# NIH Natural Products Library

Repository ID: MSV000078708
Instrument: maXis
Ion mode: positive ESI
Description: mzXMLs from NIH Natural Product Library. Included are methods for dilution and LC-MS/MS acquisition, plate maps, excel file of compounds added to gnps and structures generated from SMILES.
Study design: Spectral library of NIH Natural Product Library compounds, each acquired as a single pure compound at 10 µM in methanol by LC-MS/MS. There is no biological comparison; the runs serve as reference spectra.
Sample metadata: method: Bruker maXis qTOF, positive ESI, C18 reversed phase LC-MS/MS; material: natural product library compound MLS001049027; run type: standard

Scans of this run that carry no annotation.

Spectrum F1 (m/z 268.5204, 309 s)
131.9865 387
144.0800 349
144.9241 318
154.0803 480
156.0407 341
157.1016 457
168.0792 395
169.0788 496
183.0000 318
183.0901 720
184.9924 318
185.1035 999
185.8325 341
195.0909 302
198.0824 356
202.0799 318
206.0507 403
209.0582 403
210.0808 333
211.0122 302
211.0997 341
213.0799 395
213.1010 581
233.0792 372
240.0797 403
251.0830 349
252.9059 302
257.0979 302

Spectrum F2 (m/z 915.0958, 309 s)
241.7699 67
257.0533 94
387.1582 71
411.1847 88
414.7884 94
415.9079 73
417.2444 88
440.2335 75
441.8719 75
452.2617 69
461.2184 155
462.2333 71
465.0915 90
469.1780 71
474.1920 73
477.1893 999
478.1906 348
479.1854 290
480.1862 75
487.1073 84
540.0088 69
541.2258 76
587.7021 80
647.1179 61
660.0620 63
663.9692 67
757.0446 97
913.5726 63

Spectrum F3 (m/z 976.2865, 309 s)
117.0576 85
121.0641 78
281.8764 68
314.7365 93
346.0824 76
347.0902 70
398.9240 95
424.0854 88
460.7067 61
461.2160 999
462.2225 288
463.2164 81
477.1900 80
493.1461 78
496.1953 63
500.1427 71
512.1740 66
514.1848 63
525.1644 80
537.3867 66
540.1765 338
541.1685 209
543.1299 66
548.3099 71
558.1774 122
558.2438 68
559.1917 90
626.2624 81

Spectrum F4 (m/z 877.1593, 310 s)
282.1610 43
310.1543 999
311.1565 161
312.1620 89
338.1472 115
439.2319 489
440.2318 145
441.2352 62

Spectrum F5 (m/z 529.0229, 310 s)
121.0674 260
131.0688 97
176.9816 102
186.1146 155
202.0515 108
210.0966 113
218.1194 124
239.0787 102
301.0716 102
309.0073 132
342.7358 105
358.1747 113
359.1892 130
387.1801 99
419.1203 102
438.1102 116
446.2090 235
458.2106 113
461.2134 999
462.2142 433
463.2319 105
471.2448 113
477.1999 113
483.1938 132
483.2317 160
484.2034 113
511.1652 127
513.1876 105

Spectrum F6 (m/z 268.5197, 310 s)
115.0528 289
124.0052 264
136.9901 251
144.0840 999
145.0798 320
146.0595 320
154.0160 383
156.0413 283
160.0563 276
168.0758 258
169.0717 440
169.7986 320
184.0979 547
185.0572 276
185.1091 936
186.1010 276
192.0670 258
194.0885 434
195.0975 327
202.0430 320
209.0421 314
223.0112 270
227.0506 295
227.9966 258
231.9622 251
233.0718 371
239.0941 264
258.1007 289

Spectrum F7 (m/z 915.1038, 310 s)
184.1459 53
203.2301 49
227.1079 73
270.9736 52
310.1489 58
353.3771 85
365.2036 49
407.1183 59
416.1390 62
452.0836 66
458.7306 76
461.2079 60
462.2151 68
474.2437 60
475.1977 55
476.0137 59
477.1172 56
477.1918 999
478.1896 215
479.1911 249
479.3282 60
480.1963 122
490.8787 52
495.1874 82
499.7196 50
565.9772 69
789.2668 68
790.0107 68

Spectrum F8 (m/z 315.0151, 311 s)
103.0506 262
107.0465 300
116.9240 235
121.0271 999
122.0339 224
122.8774 240
135.0428 251
137.0565 207
137.0949 235
146.9991 224
147.0471 742
148.0500 235
149.0622 257
150.0626 306
154.0629 213
163.0413 251
167.0704 257
178.0662 268
184.9300 251
190.0532 229
193.0801 229
211.0728 268
221.0835 207
222.0819 279
225.0547 218
238.1011 273
251.0693 546
281.0681 218

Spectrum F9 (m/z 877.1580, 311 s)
282.1595 79
310.1548 999
311.1569 220
338.1492 92
439.2332 358
440.2360 116

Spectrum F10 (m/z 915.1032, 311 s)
103.9983 69
187.1397 125
223.0499 69
229.9810 65
243.2543 82
244.9397 65
262.7224 69
311.1522 69
318.1599 88
344.3294 97
348.3110 71
397.9782 73
423.2457 73
451.7156 80
461.2125 170
462.1899 86
463.4958 88
470.3251 75
477.1043 80
477.1851 999
477.2662 88
478.1911 343
479.1842 300
480.1900 129
495.2052 73
496.2199 75
509.1873 78
793.8810 78

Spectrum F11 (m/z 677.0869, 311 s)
213.1014 94
225.0757 65
227.0986 76
239.0919 118
240.0813 73
248.0899 119
255.1039 64
257.1074 64
294.1465 64
324.1734 79
326.1617 71
337.1363 76
338.1493 82
338.6728 72
345.1461 83
352.1616 572
352.6589 145
394.6738 72
449.2318 80
450.6926 119
458.2061 999
458.7072 387
459.2113 133
459.7076 141
463.0075 65
495.1980 236
495.2318 73
496.1767 109

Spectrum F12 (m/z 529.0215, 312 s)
130.0659 203
131.0688 88
201.1077 92
202.0487 167
213.1017 92
245.0549 76
258.1168 98
262.0615 98
282.1503 98
296.3283 76
310.1489 64
312.8607 88
318.0818 60
410.1358 64
420.1886 66
423.3194 64
425.1026 60
456.7251 66
460.8217 70
461.1294 84
461.2133 999
462.2150 281
463.2285 121
469.1783 74
483.2045 74
495.1786 84
500.1958 62
515.1643 98

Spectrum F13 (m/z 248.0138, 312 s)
100.0443 562
124.0096 482
129.0714 494
140.9953 471
142.0679 425
144.0843 436
152.0685 482
153.0468 609
164.0594 161
165.0730 505
166.0718 471
183.0914 413
184.1027 448
185.1055 505
187.0471 390
188.9820 539
191.0746 999
192.0728 402
193.0779 505
194.0941 919
195.0797 459
197.0863 413
199.0751 356
213.1017 310
220.0763 632
221.0835 528

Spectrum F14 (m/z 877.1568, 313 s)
185.1055 65
282.1614 66
292.1569 40
310.1551 999
311.1574 252
338.1481 163
339.1518 44
437.1988 41
439.2346 454
440.2358 181
441.2349 50
461.2127 127

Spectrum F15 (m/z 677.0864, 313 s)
248.0993 396
293.1715 268
310.1637 268
323.6581 302
326.9282 355
351.9948 315
361.1194 268
366.1214 268
373.1659 329
391.1750 268
408.1477 268
430.1367 309
441.7092 315
451.6825 282
458.2108 999
458.7040 972
459.2089 275
461.2098 623
461.8441 369
462.2182 449
463.2267 282
464.2167 342
479.1461 282
495.1661 288
513.1614 275
524.2303 275
551.1663 282
669.1287 295

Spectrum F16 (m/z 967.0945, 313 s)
234.2964 110
275.1442 102
286.9887 141
310.1529 99
361.8459 110
409.1495 94
409.4797 105
414.8172 167
432.1285 94
439.2264 123
461.2126 999
462.2232 322
463.2224 131
483.1861 123
484.2086 115
495.1086 141
511.2650 99
526.1733 99
531.1842 110
533.1015 118
599.0234 99
628.0872 94
633.3856 94
706.0856 123
731.0588 118
795.2848 94
833.2136 97
862.3203 102

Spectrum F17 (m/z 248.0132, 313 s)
101.0362 400
107.0879 522
108.0787 433
121.0643 611
134.0963 411
135.0776 289
165.0707 455
170.0012 377
181.0909 377
183.0136 544
190.0645 444
191.0756 855
192.0792 999
193.0809 400
194.0972 655
195.9093 433
199.8878 411
216.0378 533
220.0729 389
221.0720 522
222.0852 333
223.7433 289
225.0372 289
226.0714 355
235.0434 511
242.9878 599
243.9816 366

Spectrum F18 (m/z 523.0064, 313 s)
121.0686 376
130.0651 311
159.0887 282
182.0456 261
240.0988 326
249.0720 282
250.9066 362
255.0757 290
258.9236 246
263.1585 304
269.1294 282
274.0460 239
287.0730 261
294.0554 326
312.0696 999
313.0619 224
313.0901 340
326.0524 268
366.0990 232
368.0585 253
383.0731 232
461.2289 290
462.1949 275
467.1931 253
469.8037 326
477.1751 246
495.1988 601
515.0251 340

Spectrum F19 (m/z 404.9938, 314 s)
112.1343 132
121.0656 999
153.0166 175
174.0946 154
186.9659 151
189.0180 143
190.0262 132
190.7897 127
209.0780 248
223.1488 127
247.0297 159
259.0280 143
265.0432 272
269.0089 129
277.0372 199
278.0924 156
278.1115 137
283.0526 180
289.1508 151
293.1377 129
300.6857 148
301.0709 175
323.0406 127
330.0989 213
331.0956 178
380.0837 132
387.1627 129
397.0888 145

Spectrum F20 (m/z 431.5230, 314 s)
121.0315 373
121.0638 999
132.0782 458
153.0176 345
159.0687 439
165.0683 327
174.0920 401
192.0260 355
213.0935 345
240.0866 327
257.1015 318
263.0715 355
266.0335 401
269.0578 401
276.8770 411
277.0493 401
294.0516 420
295.0456 430
296.7025 467
299.0073 355
304.0496 327
373.1277 336
395.6835 336
410.0279 439
412.0696 383
415.1134 327
424.1120 401
429.1386 476

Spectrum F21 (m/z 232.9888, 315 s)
94.9802 350
107.0756 314
121.0654 999
122.0662 364
128.0314 307
132.9671 285
145.1065 271
145.9925 371
148.9934 293
171.9923 321
172.9537 357
176.9884 614
177.0297 328
179.0080 357
186.9620 357
188.0751 264
188.9988 371
192.0426 293
195.0091 485
195.9930 271
201.8653 300
207.0348 378
210.9916 278
217.0190 335
219.0289 300
229.0232 264
230.0208 278
231.0210 364

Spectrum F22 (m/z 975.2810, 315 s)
156.9501 105
168.1613 80
249.1116 78
258.1557 84
278.1094 179
297.1243 78
302.1508 76
306.8148 70
330.0956 78
331.1600 99
344.9916 74
386.1650 97
387.1548 86
408.1397 123
422.9846 80
424.9189 70
426.4464 95
431.1199 72
461.2157 999
461.2792 90
462.2127 162
463.2270 78
481.2224 76
500.0500 74
532.2762 80
536.2100 92
691.2354 72
696.0367 97

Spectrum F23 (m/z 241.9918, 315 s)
108.0002 691
114.1518 592
121.0652 999
124.9447 555
129.1305 567
130.9803 358
159.0059 395
160.9518 530
172.1124 493
173.2160 62
178.9388 370
191.0097 370
193.0257 395
199.0081 234
203.0036 542
203.0348 222
214.9949 148
215.0357 493
217.0306 629
222.9760 419
223.9906 432
228.9776 728
229.0291 617
229.2457 666
240.1575 579

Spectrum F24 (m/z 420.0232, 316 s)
116.0712 114
121.0683 59
123.0041 60
124.9974 73
192.0215 999
193.0232 97
194.0190 312

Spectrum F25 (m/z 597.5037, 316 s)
98.9822 172
121.0649 999
122.0667 205
124.9580 151
145.1903 155
158.0561 158
209.0823 162
221.0754 234
230.9724 194
247.0289 180
249.0736 158
278.1023 410
283.0139 158
283.0621 158
285.0365 172
295.0488 244
300.1853 187
331.1071 169
386.1551 291
386.7592 176
388.1735 162
397.1035 165
408.1250 165
424.1060 528
442.1165 629
460.1220 331
464.1376 251
557.1586 201

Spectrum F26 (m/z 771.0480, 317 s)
121.0654 999
122.0702 127
209.0799 52
221.0819 67
249.0750 48
278.1002 514
279.1015 104
330.0931 103
386.1580 532
387.1587 105

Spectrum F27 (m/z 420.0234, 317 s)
116.0712 203
122.9984 67
192.0215 999
193.0256 104
194.0186 269
195.0188 55

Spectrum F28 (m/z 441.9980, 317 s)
111.9592 363
121.0672 719
122.0625 379
123.0055 431
138.0310 409
138.0553 704
139.0594 340
144.0807 870
168.0707 340
170.0841 401
184.0893 371
185.1083 999
186.1061 689
192.0243 734
194.0175 605
198.0347 507
222.0404 484
223.0350 394
282.1568 613
283.0135 439
283.1776 310
301.0270 325
310.1533 711
311.1583 553
312.1606 575
338.3031 333
345.1007 590
346.0967 500

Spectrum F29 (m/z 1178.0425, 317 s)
127.9996 49
165.0986 51
200.9525 50
259.1282 43
281.7126 57
281.7527 48
324.0266 51
333.0014 49
386.1522 46
389.1263 46
396.1302 58
408.1411 999
408.2397 46
409.1447 205
410.1523 52
430.1364 106
431.1273 63
464.1372 43
465.1313 78
466.1667 50
522.0945 60
543.1859 66
598.1163 46
792.1437 44
793.2868 44
898.8994 44
920.5817 51
986.2601 48

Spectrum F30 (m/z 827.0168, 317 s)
121.0619 56
138.0560 265
139.0541 78
148.0628 74
245.0456 56
293.8633 59
345.0922 189
345.9453 53
346.0939 60
347.0961 105
352.0877 54
372.1011 80
386.1600 57
437.1881 89
437.8854 61
438.1860 66
439.1440 59
441.3071 61
442.1493 999
443.1542 489
444.1446 504
445.1497 137
461.2064 59
469.8980 67
470.1180 74
766.1617 70
824.4858 54
825.1603 60

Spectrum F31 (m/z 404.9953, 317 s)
121.0630 999
144.0793 277
178.0423 258
191.9926 219
238.8819 245
241.0153 251
242.9099 187
247.0372 213
259.0289 168
265.0406 290
266.0167 342
266.9947 193
271.1244 226
283.0468 316
284.0591 348
284.2638 271
307.1664 316
313.0650 213
319.1832 219
323.1065 277
325.0663 200
331.1408 200
339.2372 329
340.0588 284
341.0615 264
348.2813 264
355.2692 213
381.1507 264

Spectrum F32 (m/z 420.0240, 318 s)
116.0716 130
123.0015 68
192.0216 999
193.0241 112
194.0179 250

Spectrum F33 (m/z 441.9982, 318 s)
138.0246 243
138.0524 999
144.0833 601
145.0847 331
147.0692 276
154.0235 248
155.0403 259
185.1069 348
192.0213 723
194.0179 441
195.0214 259
212.7852 337
269.9264 364
278.1049 248
282.1622 596
283.0237 325
283.1609 480
287.0154 287
310.1507 734
311.1572 381
334.0628 259
336.0568 309
337.0706 254
342.0620 248
345.0942 728
346.1638 309
347.0960 519
382.0956 265

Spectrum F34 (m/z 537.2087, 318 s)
168.0320 559
185.1115 627
192.0285 677
253.9514 779
256.0968 593
256.1191 999
266.0070 644
274.0567 660
277.0819 830
283.1040 576
283.1676 559
290.0648 610
297.1101 627
301.1063 627
305.9921 627
308.0426 627
310.1517 593
323.9729 712
337.0889 982
398.1610 660
399.8148 796
402.2061 813
434.2033 745
440.3712 610
446.1411 779
464.1304 660
481.1600 796
535.1542 610

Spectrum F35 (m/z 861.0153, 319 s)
138.0512 216
345.0958 105
347.0943 86
442.1492 999
443.1527 264
444.1470 211
445.1473 55

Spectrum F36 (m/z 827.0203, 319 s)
131.8470 187
138.0532 172
192.0119 214
226.9548 145
261.9714 133
267.0045 145
270.1913 221
279.1064 179
304.1219 126
311.1768 145
328.9101 137
345.0924 320
345.1425 137
347.0966 317
368.1765 149
400.1731 122
408.2961 141
437.1932 469
438.1940 370
439.2014 244
442.1515 999
443.1536 172
444.1487 507
445.1479 153
464.1277 221
469.9369 149
538.3958 145
632.0532 137

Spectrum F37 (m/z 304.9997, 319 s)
123.0023 212
129.0556 183
131.8516 164
132.0779 154
139.0149 376
140.0234 198
156.1774 217
159.0784 174
164.0263 193
166.0257 179
178.0424 251
179.9809 154
180.0343 212
183.0861 145
190.9434 121
192.0235 999
192.1747 58
193.0226 338
194.0141 275
197.1115 164
202.0148 111
234.8387 72
259.7823 140
269.3087 150

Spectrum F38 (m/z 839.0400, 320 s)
116.0712 992
192.0212 999
193.0255 172
194.0183 236
195.0175 54
234.1029 160
235.1102 47
277.1098 779
278.1138 118
279.1070 143
305.1046 303
306.1039 57
307.1046 109
420.1661 42

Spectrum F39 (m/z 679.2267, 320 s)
191.9873 563
238.9714 487
271.1575 602
293.2090 474
317.0502 628
348.8280 640
360.1744 448
376.9972 423
401.3608 705
408.1356 487
437.1987 999
442.1472 692
444.1447 423
447.0416 448
462.2676 692
474.1014 474
476.1534 512
477.6833 448
478.1271 666
500.1075 448
518.0421 628
525.1556 435
546.3594 448
546.8386 692
580.1999 448
589.1124 500
667.6107 435
677.4358 487

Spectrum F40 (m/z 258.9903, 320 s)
94.9899 219
100.9622 224
105.0565 189
105.9929 209
108.0105 234
119.9478 244
123.0008 199
128.0448 278
132.0781 263
138.0265 199
144.9781 194
153.0151 219
172.0627 234
178.0293 214
179.0451 239
181.0266 224
184.0247 229
185.1983 283
190.0749 288
191.0343 234
192.0184 999
193.0090 268
193.0272 224
194.0204 358
208.0393 219
222.7530 234
230.0900 234
243.1088 209

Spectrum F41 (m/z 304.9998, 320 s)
98.9981 113
103.1033 52
106.8861 127
123.0001 258
123.1028 52
123.9677 107
124.0042 127
124.9945 191
125.0225 96
127.0132 127
128.0471 104
128.0651 96
129.0648 125
129.9027 81
137.0136 110
150.0165 156
164.0294 269
166.0156 174
168.0193 93
171.0044 81
183.0944 119
192.0201 999
193.0258 119
194.0184 214
196.1433 58

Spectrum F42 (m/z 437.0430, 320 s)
116.0713 98
122.0121 94
125.0014 118
134.1239 86
138.0593 83
146.0598 89
147.8524 91
178.1754 89
185.1088 158
185.9900 91
192.0218 999
194.0178 600
201.0149 93
246.9904 200
248.9841 84
265.0058 372
273.9899 103
283.0139 115
301.0267 125
303.0287 93
303.1327 192
310.1516 227
310.1809 94
334.0677 216
337.0514 94
352.0773 128
414.1118 111
432.1351 125

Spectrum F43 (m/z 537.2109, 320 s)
105.0688 806
116.0671 648
133.0474 771
168.0605 788
191.0976 736
192.0233 771
194.0168 771
209.0942 823
272.1022 754
282.1608 613
292.9739 631
297.1035 999
299.1310 876
302.9606 876
324.9842 929
351.0507 964
355.0258 684
356.0203 613
364.9798 823
369.2128 613
399.1947 701
401.2173 719
433.1978 806
437.2032 701
459.1619 684
464.1395 596
469.1137 596
504.1973 719

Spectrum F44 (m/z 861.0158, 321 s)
138.0525 110
345.0968 179
346.0970 43
437.1918 113
438.1939 53
442.1498 999
443.1531 245
444.1469 301
445.1494 65

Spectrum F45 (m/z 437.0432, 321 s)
109.9905 81
122.9993 278
124.9957 123
144.0804 116
145.0847 79
146.0307 75
164.0222 129
169.0500 90
175.2148 79
191.9540 78
192.0206 999
193.0230 176
194.0183 275
195.0242 90
222.1217 75
246.9930 137
265.0067 269
278.1165 75
283.0140 160
285.1111 79
301.0160 135
304.1253 87
308.9759 84
316.0549 85
334.0700 82
375.9580 92
376.8731 76
414.1367 118

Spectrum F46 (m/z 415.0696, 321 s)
103.0569 45
104.0623 48
105.0695 55
107.0863 230
107.1042 64
107.8594 49
108.0145 46
108.0871 55
110.0970 41
111.0471 65
115.0571 42
115.9191 41
116.0648 86
117.0708 58
118.9710 65
119.0859 999
120.0897 129
121.0641 53
121.0970 71
133.0655 55
135.0788 289
171.1109 47
179.0343 42
192.0230 129

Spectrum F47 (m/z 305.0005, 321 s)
122.9995 633
124.9983 316
148.1864 144
150.9318 79
151.1153 237
156.1724 359
164.0282 316
166.0222 280
171.8067 237
191.7693 323
192.0195 999
194.0251 302
212.2426 251
213.2558 280
255.0913 180
261.0991 273

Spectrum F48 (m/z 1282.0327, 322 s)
138.0525 84
176.8731 42
345.0958 95
394.1758 42
442.1488 999
443.1567 183
444.1457 424
445.1534 177
462.1313 69

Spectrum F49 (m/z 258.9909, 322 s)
115.0080 285
122.9944 621
124.0052 307
125.8337 228
128.0469 400
130.0659 271
131.0689 228
154.0494 307
155.0602 235
162.0112 150
164.0276 271
167.1328 128
169.0138 307
170.0140 342
170.0452 371
178.0424 207
180.9863 250
188.0229 378
188.0420 86
189.9463 300
192.0195 999
193.0502 350
194.0145 392
194.9964 136
204.0566 307
224.0885 185
226.0398 250

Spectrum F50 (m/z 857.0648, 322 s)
138.0526 53
345.0963 117
437.1939 999
438.1969 354
439.1991 93
442.1497 773
443.1477 77
446.1509 90

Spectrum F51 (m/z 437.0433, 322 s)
105.0586 99
107.0829 193
119.0866 429
120.1003 92
135.0790 101
144.0786 97
154.0223 107
185.1068 236
185.7998 116
192.0206 999
194.0184 412
246.7902 97
248.9912 149
265.0035 307
266.0167 93
267.0050 120
282.1563 105
283.0144 345
283.0570 107
283.1593 122
283.1876 114
301.0318 175
303.1229 151
310.1538 259
320.7425 95
351.0614 109
408.1752 95
426.8977 109
